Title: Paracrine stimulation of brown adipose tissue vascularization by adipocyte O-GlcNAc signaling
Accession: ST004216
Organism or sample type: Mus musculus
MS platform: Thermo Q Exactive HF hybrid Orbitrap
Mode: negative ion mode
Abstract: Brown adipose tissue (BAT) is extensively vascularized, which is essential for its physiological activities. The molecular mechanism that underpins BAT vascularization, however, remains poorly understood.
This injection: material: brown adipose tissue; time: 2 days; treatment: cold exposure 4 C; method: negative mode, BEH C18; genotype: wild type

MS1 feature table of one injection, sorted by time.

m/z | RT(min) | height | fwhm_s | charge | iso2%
361.1995 | 8.77 | 2.8e4 | 3 | - | -
332.1900 | 8.78 | 3.2e4 | 3 | - | -
482.3229 | 8.78 | 1.4e4 | 4 | - | -
459.2022 | 8.79 | 3.2e4 | 5 | 1 | -
449.1734 | 8.79 | 2.2e4 | 3 | - | -
405.0679 | 8.79 | 2.0e4 | 3 | - | -
501.1337 | 8.80 | 1.6e5 | 3 | 1 | -
300.2001 | 8.80 | 1.5e5 | 3 | 1 | -
368.1876 | 8.80 | 4.8e4 | 3 | - | -
179.1805 | 8.80 | 2.6e4 | 3 | - | -
385.1778 | 8.80 | 2.5e4 | 3 | - | -
436.1749 | 8.80 | 2.3e4 | 3 | - | -
223.1702 | 8.80 | 1.9e4 | 4 | - | -
333.9380 | 8.80 | 1.4e4 | 28 | - | -
223.2067 | 8.81 | 1.6e4 | 3 | - | -
403.1713 | 8.83 | 1.4e5 | 3 | - | -
325.1550 | 8.83 | 9.0e4 | 3 | - | -
471.1584 | 8.83 | 4.8e4 | 3 | - | -
303.1729 | 8.83 | 4.3e4 | 2 | - | -
327.1522 | 8.83 | 2.9e4 | 3 | - | -
381.2646 | 8.83 | 1.6e4 | 3 | - | -
146.9661 | 8.85 | 3.3e5 | 3 | - | -
333.1352 | 8.85 | 2.8e5 | 3 | 1 | 6
350.1254 | 8.85 | 2.7e5 | 3 | 1 | -
401.1226 | 8.85 | 6.5e4 | 3 | - | -
323.1064 | 8.85 | 5.6e4 | 3 | - | -
341.2121 | 8.85 | 1.5e4 | 10 | - | -
362.1584 | 8.86 | 1.2e5 | 5 | 1 | -
345.1683 | 8.86 | 5.8e4 | 6 | - | -
380.2053 | 8.86 | 5.3e4 | 3 | - | -
585.2898 | 8.86 | 4.1e4 | 2 | - | -
353.1864 | 8.86 | 2.6e4 | 3 | - | -
587.3388 | 8.86 | 2.2e4 | 3 | - | -
339.2150 | 8.86 | 2.1e4 | 4 | - | -
294.8845 | 8.86 | 1.6e4 | 3 | - | -
292.2282 | 8.86 | 1.5e4 | 5 | - | -
363.2152 | 8.87 | 2.5e5 | 4 | 1 | -
379.2101 | 8.87 | 1.0e5 | 3 | 1 | -
431.2025 | 8.87 | 8.4e4 | 4 | 1 | -
331.2044 | 8.87 | 7.0e4 | 4 | - | -
73.8083 | 8.87 | 5.8e4 | 4 | - | -
347.1994 | 8.87 | 4.8e4 | 3 | - | -
339.2346 | 8.87 | 3.9e4 | 3 | - | -
447.1973 | 8.87 | 3.6e4 | 3 | - | -
615.3713 | 8.87 | 2.7e4 | 3 | - | -
296.8059 | 8.87 | 2.6e4 | 4 | - | -
396.2001 | 8.87 | 2.6e4 | 5 | - | -
499.1893 | 8.87 | 2.3e4 | 3 | 1 | -
73.3044 | 8.87 | 2.0e4 | 3 | - | -
130.9923 | 8.87 | 1.9e4 | 7 | - | -
73.8089 | 8.87 | 1.6e4 | 3 | - | -
349.1962 | 8.87 | 1.4e4 | 3 | - | -
425.0957 | 8.87 | 1.3e4 | 5 | - | -
355.1115 | 8.88 | 1.7e5 | 5 | 1 | 29
122.0248 | 8.88 | 1.4e5 | 124 | - | -
74.2895 | 8.88 | 1.2e5 | 4 | - | -
617.2963 | 8.88 | 1.1e5 | 4 | 1 | -
183.0103 | 8.88 | 6.0e4 | 4 | - | -
255.1964 | 8.88 | 5.8e4 | 6 | - | -
74.2902 | 8.88 | 3.4e4 | 4 | - | -
569.1029 | 8.88 | 3.3e4 | 5 | - | -
595.3135 | 8.88 | 3.2e4 | 3 | - | -
685.2852 | 8.88 | 2.5e4 | 3 | 1 | -
183.0126 | 8.88 | 2.1e4 | 3 | - | -
74.5404 | 8.88 | 2.1e4 | 4 | - | -
409.1664 | 8.88 | 1.6e4 | 5 | - | -
683.3596 | 8.88 | 1.5e4 | 3 | - | -
417.1023 | 8.88 | 1.5e4 | 3 | - | -
349.1666 | 8.88 | 1.4e4 | 5 | - | -
433.1276 | 8.89 | 2.2e5 | 5 | 1 | 4
527.3150 | 8.89 | 1.3e5 | 3 | 1 | -
501.1146 | 8.89 | 8.8e4 | 5 | 1 | -
423.0987 | 8.89 | 3.8e4 | 5 | - | -
473.1199 | 8.89 | 2.8e4 | 5 | - | -
624.4309 | 8.89 | 2.7e4 | 2 | - | -
491.0859 | 8.89 | 2.6e4 | 5 | - | -
450.1177 | 8.89 | 2.3e4 | 5 | - | -
287.2229 | 8.89 | 2.2e4 | 3 | - | -
381.1141 | 8.89 | 1.9e4 | 4 | - | -
312.2539 | 8.89 | 1.6e4 | 5 | - | -
541.1067 | 8.89 | 1.5e4 | 5 | - | -
340.2493 | 8.90 | 2.3e5 | 3 | 1 | -
362.2466 | 8.90 | 2.2e5 | 3 | 1 | 33
372.2754 | 8.90 | 1.2e5 | 4 | 1 | -
313.2382 | 8.90 | 3.8e4 | 4 | 1 | -
389.2655 | 8.90 | 2.0e4 | 4 | - | -
314.9678 | 8.90 | 1.4e4 | 4 | - | -
319.1912 | 8.91 | 1.7e4 | 8 | - | -
497.1665 | 8.91 | 1.6e4 | 9 | - | -
146.9661 | 8.92 | 3.5e5 | 28 | - | -
540.2721 | 8.92 | 2.1e4 | 5 | - | -
337.2383 | 8.93 | 3.3e4 | 6 | - | -
284.2228 | 8.93 | 1.4e4 | 5 | - | -
311.1838 | 8.94 | 3.5e5 | 3 | 1 | -
328.1740 | 8.94 | 1.7e5 | 3 | 1 | -
379.1712 | 8.94 | 8.7e4 | 3 | - | -
301.1549 | 8.94 | 5.3e4 | 3 | - | -
447.1586 | 8.94 | 3.9e4 | 3 | - | -
392.2886 | 8.94 | 1.8e4 | 3 | - | -
257.1311 | 8.94 | 1.8e4 | 3 | - | -
372.2214 | 8.94 | 1.6e4 | 5 | - | -
269.2119 | 8.95 | 2.2e5 | 3 | 1 | -
386.2718 | 8.95 | 1.2e5 | 3 | 1 | -
376.2431 | 8.95 | 5.4e4 | 3 | - | -
330.2204 | 8.95 | 4.3e4 | 3 | - | -
385.2754 | 8.95 | 2.8e4 | 3 | - | -
403.2620 | 8.95 | 2.4e4 | 3 | - | -
378.2402 | 8.95 | 2.2e4 | 3 | - | -
340.2662 | 8.95 | 1.5e4 | 3 | - | -
375.2466 | 8.95 | 1.4e4 | 3 | - | -
485.3266 | 8.97 | 8.1e4 | 3 | 1 | -
484.3385 | 8.97 | 3.2e4 | 3 | - | -
358.2055 | 8.97 | 2.6e4 | 3 | - | -
467.3486 | 8.97 | 2.5e4 | 3 | - | -
457.3200 | 8.97 | 1.6e4 | 3 | - | -
311.2226 | 8.98 | 2.8e5 | 3 | 1 | -
260.9578 | 8.98 | 2.9e4 | 14 | - | -
326.2157 | 8.98 | 1.5e4 | 2 | - | -
235.1702 | 8.98 | 1.4e4 | 6 | - | -
379.2102 | 8.99 | 5.4e4 | 3 | - | -
396.9328 | 8.99 | 1.6e4 | 14 | - | -
567.2578 | 9.00 | 7.7e4 | 3 | - | -
174.0020 | 9.00 | 6.0e4 | 16 | - | -
328.9453 | 9.00 | 3.2e4 | 14 | - | -
232.9865 | 9.00 | 1.7e4 | 14 | - | -
503.3155 | 9.01 | 3.5e5 | 3 | 1 | -
248.9603 | 9.01 | 1.6e5 | 15 | - | -
316.9477 | 9.01 | 9.2e4 | 14 | 1 | -
285.2181 | 9.01 | 8.1e4 | 4 | 1 | -
238.9316 | 9.01 | 3.8e4 | 14 | - | -
411.2151 | 9.01 | 3.6e4 | 3 | - | -
92.9280 | 9.01 | 3.5e4 | 14 | - | -
306.9190 | 9.01 | 3.0e4 | 14 | - | -
278.9240 | 9.01 | 2.9e4 | 14 | - | -
327.2539 | 9.01 | 1.6e4 | 5 | - | -
180.9731 | 9.02 | 1.1e5 | 15 | - | -
94.9251 | 9.02 | 2.2e4 | 14 | - | -
254.9885 | 9.02 | 1.7e4 | 13 | - | -
254.9167 | 9.02 | 1.5e4 | 14 | - | -
271.2276 | 9.03 | 3.5e5 | 3 | 1 | -
291.1575 | 9.03 | 1.6e5 | 3 | 1 | -
291.1964 | 9.03 | 1.1e5 | 7 | 1 | -
467.2346 | 9.03 | 5.8e4 | 3 | - | -
308.1478 | 9.03 | 5.1e4 | 3 | - | -
431.2582 | 9.03 | 4.7e4 | 3 | - | -
359.1450 | 9.03 | 4.4e4 | 3 | - | -
494.2533 | 9.03 | 3.5e4 | 3 | - | -
477.2630 | 9.03 | 2.8e4 | 2 | - | -
277.1225 | 9.03 | 2.5e4 | 5 | - | -
427.1323 | 9.03 | 2.1e4 | 3 | - | -
339.2151 | 9.03 | 1.9e4 | 3 | - | -
279.1634 | 9.03 | 1.4e4 | 5 | - | -
404.2052 | 9.04 | 1.4e5 | 3 | 1 | -
455.2022 | 9.04 | 1.1e5 | 3 | 1 | -
330.2204 | 9.04 | 9.9e4 | 4 | 1 | 31
355.2045 | 9.04 | 8.2e4 | 3 | - | -
377.1863 | 9.04 | 7.4e4 | 3 | 1 | -
79.8083 | 9.04 | 6.2e4 | 3 | - | -
523.1890 | 9.04 | 3.9e4 | 3 | - | -
301.2171 | 9.04 | 3.9e4 | 3 | - | -
317.2120 | 9.04 | 3.8e4 | 6 | - | -
317.1795 | 9.04 | 3.2e4 | 2 | - | -
363.2348 | 9.04 | 2.8e4 | 2 | - | -
417.2280 | 9.04 | 2.6e4 | 2 | - | -
179.1806 | 9.04 | 1.9e4 | 3 | - | -
177.1650 | 9.04 | 1.9e4 | 3 | - | -
365.2308 | 9.05 | 5.5e4 | 6 | 1 | -
611.2849 | 9.05 | 3.1e4 | 3 | - | -
341.2511 | 9.05 | 1.8e4 | 3 | - | -
323.1683 | 9.06 | 8.6e4 | 14 | 1 | -
361.1995 | 9.06 | 3.7e4 | 3 | - | -
433.2181 | 9.06 | 2.4e4 | 7 | - | -
348.2309 | 9.06 | 1.9e4 | 5 | - | -
358.2597 | 9.07 | 4.3e4 | 6 | - | -
338.2698 | 9.07 | 1.4e4 | 3 | - | -
424.9276 | 9.08 | 2.4e4 | 14 | - | -
220.9655 | 9.09 | 7.7e4 | 14 | - | -
332.2361 | 9.09 | 7.5e4 | 3 | - | -
342.2648 | 9.09 | 7.2e4 | 3 | - | -
593.2733 | 9.09 | 3.8e4 | 3 | 1 | -
394.1516 | 9.09 | 3.1e4 | 3 | - | -
377.1614 | 9.09 | 3.1e4 | 3 | - | -
384.9352 | 9.09 | 2.8e4 | 14 | - | -
334.2330 | 9.09 | 2.1e4 | 4 | - | -
452.9225 | 9.09 | 1.3e4 | 13 | - | -
617.2747 | 9.11 | 1.7e5 | 3 | 1 | -
165.0409 | 9.11 | 8.5e4 | 3 | - | -
363.2152 | 9.11 | 2.7e4 | 6 | - | -
346.9116 | 9.11 | 2.1e4 | 13 | - | -
334.2056 | 9.12 | 1.4e5 | 3 | 1 | -
211.1703 | 9.12 | 3.3e4 | 4 | - | -
313.2381 | 9.13 | 1.4e5 | 4 | 1 | -
343.2277 | 9.13 | 8.4e4 | 3 | - | -
661.2764 | 9.13 | 6.4e4 | 3 | - | -
77.7935 | 9.14 | 2.8e5 | 2 | - | -
279.1635 | 9.14 | 4.9e4 | 3 | - | -
305.2125 | 9.14 | 3.7e4 | 4 | - | -
505.1014 | 9.14 | 3.0e4 | 6 | - | -
463.1171 | 9.14 | 2.7e4 | 4 | - | -
234.1499 | 9.14 | 2.2e4 | 3 | - | -
281.2121 | 9.14 | 2.0e4 | 6 | - | -
849.2921 | 9.14 | 1.6e4 | 3 | - | -
532.1200 | 9.14 | 1.6e4 | 6 | - | -
121.0296 | 9.15 | 3.0e5 | 4 | - | -
369.1271 | 9.15 | 2.5e5 | 4 | 1 | 31
199.1704 | 9.15 | 2.2e5 | 3 | 1 | -
100.9336 | 9.15 | 1.8e5 | 93 | - | -
623.3458 | 9.15 | 1.6e5 | 3 | 1 | -
183.0102 | 9.15 | 1.5e5 | 4 | 1 | -
515.1300 | 9.15 | 1.3e5 | 5 | 1 | -
317.2118 | 9.15 | 1.3e5 | 3 | 1 | -
713.3159 | 9.15 | 6.8e4 | 4 | 1 | -
78.0443 | 9.15 | 5.7e4 | 4 | - | -
395.1299 | 9.15 | 4.6e4 | 4 | - | -
183.0125 | 9.15 | 3.5e4 | 4 | - | -
781.3044 | 9.15 | 3.4e4 | 3 | - | -
269.2034 | 9.15 | 3.1e4 | 3 | - | -
363.1821 | 9.15 | 2.9e4 | 4 | - | -
423.1819 | 9.15 | 2.4e4 | 4 | - | -
160.8421 | 9.15 | 2.4e4 | 2 | - | -
555.1238 | 9.15 | 2.3e4 | 6 | - | -
439.1112 | 9.15 | 2.2e4 | 4 | - | -
441.1263 | 9.15 | 2.2e4 | 5 | - | -
431.1176 | 9.15 | 2.1e4 | 4 | - | -
130.9923 | 9.15 | 2.1e4 | 4 | - | -
703.2870 | 9.15 | 2.0e4 | 3 | - | -
979.4872 | 9.15 | 1.9e4 | 3 | - | -
380.1724 | 9.15 | 1.7e4 | 3 | - | -
445.1333 | 9.15 | 1.6e4 | 4 | - | -
78.0450 | 9.15 | 1.6e4 | 4 | - | -
94.7906 | 9.15 | 1.6e4 | 3 | - | -
162.8392 | 9.15 | 1.6e4 | 5 | - | -
573.0895 | 9.15 | 1.6e4 | 5 | - | -
77.7942 | 9.16 | 8.8e4 | 3 | - | -
285.2434 | 9.16 | 6.8e4 | 3 | - | -
310.7974 | 9.16 | 5.7e4 | 3 | 3 | -
583.1183 | 9.16 | 5.3e4 | 5 | - | -
257.2120 | 9.16 | 5.0e4 | 4 | - | -
145.0507 | 9.16 | 3.2e4 | 151 | - | -
464.1331 | 9.16 | 3.0e4 | 4 | - | -
309.6571 | 9.16 | 2.5e4 | 3 | - | -
312.6909 | 9.16 | 2.4e4 | 3 | - | -
431.1695 | 9.16 | 2.0e4 | 6 | - | -
531.1037 | 9.16 | 1.9e4 | 4 | - | -
358.2053 | 9.16 | 1.6e4 | 3 | - | -
509.1132 | 9.16 | 1.5e4 | 6 | - | -
134.8948 | 9.16 | 1.5e4 | 4 | - | -
437.1145 | 9.17 | 6.5e4 | 5 | - | -
345.2433 | 9.17 | 5.0e4 | 8 | 1 | -
330.2205 | 9.17 | 4.3e4 | 3 | - | -
487.1354 | 9.17 | 3.2e4 | 6 | - | -
397.2960 | 9.17 | 2.1e4 | 3 | - | -
425.1490 | 9.17 | 1.7e4 | 4 | - | -
651.1068 | 9.17 | 1.4e4 | 4 | - | -
381.1130 | 9.18 | 1.5e5 | 4 | 1 | -
384.2212 | 9.18 | 5.2e4 | 5 | 1 | -
311.5427 | 9.18 | 4.1e4 | 5 | - | -
284.2230 | 9.18 | 3.4e4 | 3 | - | -
237.1859 | 9.18 | 3.1e4 | 3 | - | -
569.2733 | 9.18 | 2.7e4 | 2 | - | -
101.9338 | 9.18 | 2.2e4 | 57 | - | -
361.1329 | 9.18 | 2.0e4 | 2 | - | -
393.2490 | 9.18 | 1.3e4 | 2 | - | -
603.3700 | 9.19 | 4.3e4 | 6 | 1 | -
275.1684 | 9.19 | 2.9e4 | 4 | - | -
268.9132 | 9.19 | 2.0e4 | 3 | - | -
671.3580 | 9.19 | 1.9e4 | 5 | - | -
408.2210 | 9.19 | 1.6e4 | 3 | - | -
405.1868 | 9.20 | 1.3e5 | 3 | 1 | -
539.4306 | 9.20 | 9.7e4 | 3 | - | -
327.1707 | 9.20 | 7.4e4 | 3 | - | -
685.2629 | 9.20 | 5.7e4 | 3 | 1 | -
305.1888 | 9.20 | 5.4e4 | 3 | - | -
473.1740 | 9.20 | 4.4e4 | 3 | - | -
341.2138 | 9.20 | 3.6e4 | 4 | - | -
329.1676 | 9.20 | 3.2e4 | 3 | - | -
753.2517 | 9.20 | 2.9e4 | 3 | 1 | -
365.2696 | 9.20 | 2.7e4 | 6 | - | -
307.1858 | 9.20 | 2.1e4 | 5 | - | -
601.4866 | 9.20 | 1.5e4 | 3 | - | -
327.1636 | 9.20 | 1.5e4 | 7 | - | -
593.2732 | 9.21 | 2.6e5 | 4 | 1 | 5
455.2411 | 9.21 | 4.7e4 | 3 | - | -
273.1857 | 9.21 | 2.2e4 | 3 | - | -
661.2616 | 9.21 | 1.5e4 | 3 | - | -
542.2515 | 9.22 | 2.9e4 | 3 | - | -
493.2502 | 9.22 | 1.7e4 | 3 | - | -
481.2567 | 9.23 | 6.5e4 | 3 | - | -
496.3039 | 9.23 | 3.3e4 | 3 | - | -
402.2318 | 9.24 | 1.8e5 | 3 | 1 | -
472.2465 | 9.24 | 3.3e4 | 3 | - | -
129.9758 | 9.26 | 1.3e5 | 10 | - | -
505.2566 | 9.26 | 1.2e5 | 3 | 1 | -
205.1961 | 9.26 | 6.8e4 | 3 | - | -
220.9654 | 9.26 | 6.4e4 | 9 | - | -
317.1733 | 9.26 | 5.7e4 | 3 | - | -
174.0020 | 9.26 | 4.8e4 | 10 | - | -
157.0119 | 9.26 | 3.8e4 | 9 | - | -
334.1633 | 9.26 | 3.3e4 | 7 | - | -
339.2152 | 9.26 | 2.9e4 | 3 | - | -
328.9454 | 9.26 | 2.4e4 | 8 | - | -
424.9276 | 9.26 | 2.1e4 | 8 | - | -
197.9632 | 9.26 | 2.0e4 | 9 | - | -
393.2677 | 9.26 | 2.0e4 | 5 | - | -
195.9533 | 9.26 | 1.9e4 | 93 | - | -
518.2517 | 9.26 | 1.6e4 | 4 | - | -
397.2265 | 9.27 | 2.8e5 | 3 | 1 | -
360.2213 | 9.27 | 2.4e5 | 4 | 1 | -
257.2120 | 9.27 | 1.4e5 | 3 | 1 | -
102.9568 | 9.27 | 1.1e5 | 9 | - | -
288.9528 | 9.27 | 6.8e4 | 9 | - | -
593.1606 | 9.27 | 4.5e4 | 3 | 1 | -
356.9404 | 9.27 | 4.2e4 | 9 | - | -
104.9539 | 9.27 | 3.6e4 | 9 | - | -
260.9578 | 9.27 | 2.5e4 | 9 | - | -
306.9190 | 9.27 | 2.4e4 | 9 | - | -
321.2106 | 9.27 | 1.8e4 | 3 | - | -
152.9782 | 9.27 | 1.4e4 | 9 | - | -
261.1858 | 9.27 | 1.3e4 | 10 | - | -
471.3476 | 9.28 | 6.6e4 | 3 | - | -
536.2984 | 9.28 | 6.0e4 | 3 | - | -
305.2121 | 9.28 | 4.2e4 | 3 | - | -
484.3275 | 9.28 | 3.9e4 | 5 | - | -
489.2134 | 9.28 | 3.8e4 | 3 | - | -
367.2441 | 9.28 | 3.2e4 | 24 | - | -
220.1468 | 9.28 | 3.0e4 | 3 | - | -
506.2037 | 9.28 | 2.3e4 | 3 | - | -
337.1842 | 9.29 | 6.9e4 | 13 | - | -
325.1976 | 9.29 | 2.8e4 | 5 | - | -
328.1952 | 9.29 | 1.7e4 | 3 | - | -
569.2734 | 9.30 | 2.3e5 | 3 | 1 | -
316.9478 | 9.30 | 7.9e4 | 10 | - | -
448.2467 | 9.30 | 5.7e4 | 3 | 1 | -
339.2540 | 9.30 | 4.2e4 | 4 | - | -
898.5818 | 9.30 | 1.3e4 | 8 | - | -
441.2525 | 9.31 | 1.7e5 | 3 | 1 | -
321.2434 | 9.31 | 1.0e5 | 5 | 1 | -
512.2987 | 9.31 | 6.8e4 | 3 | 1 | -
323.2591 | 9.31 | 5.0e4 | 3 | - | -
343.2277 | 9.31 | 3.5e4 | 4 | - | -
238.9315 | 9.31 | 3.3e4 | 9 | - | -
454.2361 | 9.31 | 3.2e4 | 3 | - | -
384.9352 | 9.31 | 2.6e4 | 9 | - | -
385.1609 | 9.32 | 3.2e4 | 4 | - | -
384.2212 | 9.32 | 2.6e4 | 3 | - | -
494.2515 | 9.32 | 1.9e4 | 3 | - | -
317.1733 | 9.33 | 1.4e5 | 3 | - | -
485.2783 | 9.33 | 4.7e4 | 3 | - | -
365.2696 | 9.33 | 3.3e4 | 4 | - | -
354.2105 | 9.34 | 2.1e4 | 3 | - | -
431.2025 | 9.35 | 2.8e5 | 2 | 1 | -
599.4482 | 9.35 | 2.3e5 | 2 | 1 | -
687.2788 | 9.35 | 1.7e5 | 3 | 1 | -
100.9336 | 9.35 | 1.7e5 | 6 | - | -
73.8089 | 9.35 | 1.6e5 | 2 | - | -
353.1862 | 9.35 | 1.4e5 | 3 | - | -
295.5695 | 9.35 | 1.2e5 | 2 | - | -
663.2772 | 9.35 | 1.0e5 | 2 | - | -
311.2589 | 9.35 | 9.8e4 | 4 | 1 | -
586.3150 | 9.35 | 9.8e4 | 2 | 1 | -
499.1894 | 9.35 | 7.3e4 | 3 | - | -
407.2915 | 9.35 | 6.1e4 | 2 | - | -
154.8244 | 9.35 | 5.2e4 | 2 | - | -
355.1836 | 9.35 | 4.5e4 | 2 | - | -
627.5032 | 9.35 | 3.4e4 | 3 | - | -
421.1737 | 9.35 | 3.3e4 | 3 | - | -
298.2347 | 9.35 | 3.3e4 | 2 | - | -
567.1784 | 9.35 | 2.8e4 | 2 | - | -
294.1791 | 9.35 | 2.7e4 | 8 | - | -
241.0117 | 9.35 | 2.3e4 | 3 | - | -
389.2545 | 9.35 | 1.9e4 | 5 | - | -
568.2682 | 9.36 | 2.1e5 | 2 | - | -
294.8838 | 9.36 | 2.0e5 | 2 | 3 | -
613.4462 | 9.36 | 1.7e5 | 2 | 1 | -
74.0591 | 9.36 | 1.1e5 | 3 | - | -
562.3155 | 9.36 | 9.3e4 | 5 | - | -
358.2232 | 9.36 | 5.9e4 | 2 | - | -
598.4526 | 9.36 | 5.3e4 | 2 | - | -
367.2299 | 9.36 | 5.1e4 | 3 | - | -
357.1897 | 9.36 | 4.2e4 | 3 | - | -
382.6450 | 9.36 | 3.6e4 | 3 | - | -
302.9868 | 9.36 | 3.1e4 | 4 | - | -
788.2827 | 9.36 | 3.1e4 | 4 | - | -
74.0598 | 9.36 | 3.1e4 | 3 | - | -
341.2302 | 9.36 | 2.3e4 | 2 | - | -
381.2454 | 9.36 | 1.7e4 | 2 | - | -
127.0765 | 9.36 | 1.4e4 | 8 | - | -
766.3007 | 9.37 | 2.2e5 | 4 | 1 | -
544.2672 | 9.37 | 1.4e5 | 2 | 1 | -
301.1659 | 9.37 | 1.4e5 | 3 | - | -
621.4207 | 9.37 | 1.1e5 | 2 | - | -
643.4024 | 9.37 | 1.0e5 | 2 | - | -
183.0099 | 9.37 | 1.0e5 | 2 | 1 | -
566.2503 | 9.37 | 4.2e4 | 3 | - | -
542.2496 | 9.37 | 4.1e4 | 2 | - | -
145.0506 | 9.37 | 3.0e4 | 5 | - | -
77.4176 | 9.37 | 2.9e4 | 2 | - | -
697.3493 | 9.37 | 2.2e4 | 4 | - | -
343.9950 | 9.37 | 1.7e4 | 8 | - | -
590.2502 | 9.37 | 1.6e4 | 2 | - | -
